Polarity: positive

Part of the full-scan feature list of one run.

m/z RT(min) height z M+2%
175.145 17.00 3.8e1 - -
193.154 17.00 3.6e1 - -
267.170 17.00 3.1e1 - -
384.330 17.00 2.2e1 - -
667.550 17.00 2.1e1 - -
594.379 17.00 1.9e1 - -
649.599 17.01 7.2e1 - -
1896.955 17.01 5.2e1 - -
193.158 17.01 5.0e1 - -
1895.978 17.01 4.4e1 - -
304.290 17.01 3.7e1 - -
963.034 17.01 1.7e1 - -
1127.380 17.01 3.5e1 - -
555.416 17.01 1.7e1 - -
608.567 17.02 6.9e1 - -
629.523 17.02 3.5e1 - -
671.572 17.02 2.8e1 - -
848.404 17.02 2.2e1 - -
1066.471 17.03 6.4e1 - -
1095.441 17.03 3.7e1 - -
1024.572 17.03 3.4e1 1 -
1134.440 17.03 2.1e1 - -
624.584 17.04 7.6e1 - -
888.437 17.04 4.2e1 - -
1067.495 17.04 3.9e1 - -
910.430 17.04 2.3e1 - -
754.636 17.04 2.2e1 - -
538.499 17.05 6.7e1 1 -
660.579 17.05 6.6e1 - -
666.613 17.05 6.1e1 - -
915.370 17.05 5.7e1 - -
548.467 17.05 5.6e1 - -
928.471 17.05 5.4e1 1 -
536.475 17.05 4.8e1 - -
621.556 17.05 4.4e1 - -
641.532 17.05 3.3e1 - -
1128.383 17.05 2.9e1 - -
1163.434 17.05 2.4e1 - -
215.120 17.05 2.0e1 - -
950.452 17.05 1.9e1 - -
393.275 17.05 1.8e1 - -
468.427 17.05 1.6e1 - -
607.541 17.06 6.5e1 - -
649.588 17.06 6.3e1 - -
603.519 17.06 5.5e1 - -
700.616 17.06 4.7e1 - -
597.569 17.06 3.9e1 - -
600.502 17.06 3.8e1 - -
612.485 17.06 3.3e1 - -
561.475 17.06 3.3e1 - -
867.367 17.06 2.6e1 - -
186.145 17.06 2.2e1 - -
733.659 17.06 2.1e1 - -
619.544 17.06 6.1e1 - -
588.505 17.06 5.7e1 - -
605.531 17.06 5.6e1 - -
534.457 17.06 5.3e1 - -
591.514 17.06 5.2e1 - -
645.556 17.06 4.8e1 - -
670.557 17.06 4.3e1 - -
570.544 17.06 4.0e1 - -
714.614 17.06 3.9e1 - -
1001.417 17.06 3.7e1 1 -
728.645 17.06 3.4e1 - -
569.536 17.06 3.2e1 - -
916.386 17.06 2.9e1 - -
146.983 17.06 2.8e1 - -
519.423 17.06 2.3e1 - -
550.493 17.07 7.4e1 1 -
686.606 17.07 5.2e1 - -
730.647 17.07 3.5e1 - -
545.436 17.07 3.4e1 - -
523.459 17.07 3.0e1 - -
855.368 17.07 2.6e1 - -
721.656 17.07 2.4e1 - -
511.453 17.07 2.0e1 - -
717.658 17.07 1.9e1 - -
748.722 17.07 1.8e1 - -
581.532 17.08 5.2e1 - -
672.589 17.08 5.1e1 - -
887.373 17.08 3.3e1 - -
542.518 17.08 3.0e1 - -
699.611 17.08 2.9e1 - -
616.525 17.09 7.7e1 - -
554.526 17.09 7.4e1 - -
690.627 17.09 6.6e1 - -
510.463 17.09 5.3e1 - -
687.599 17.09 4.1e1 - -
572.462 17.09 3.7e1 - -
627.508 17.09 3.3e1 - -
655.541 17.09 2.9e1 - -
827.334 17.09 2.8e1 - -
869.365 17.09 2.2e1 - -
1103.628 17.09 2.1e1 - -
787.310 17.09 2.1e1 - -
103.960 17.09 2.0e1 - -
674.602 17.10 7.0e1 - -
617.529 17.10 6.4e1 - -
706.636 17.10 5.5e1 - -
522.460 17.10 4.8e1 - -
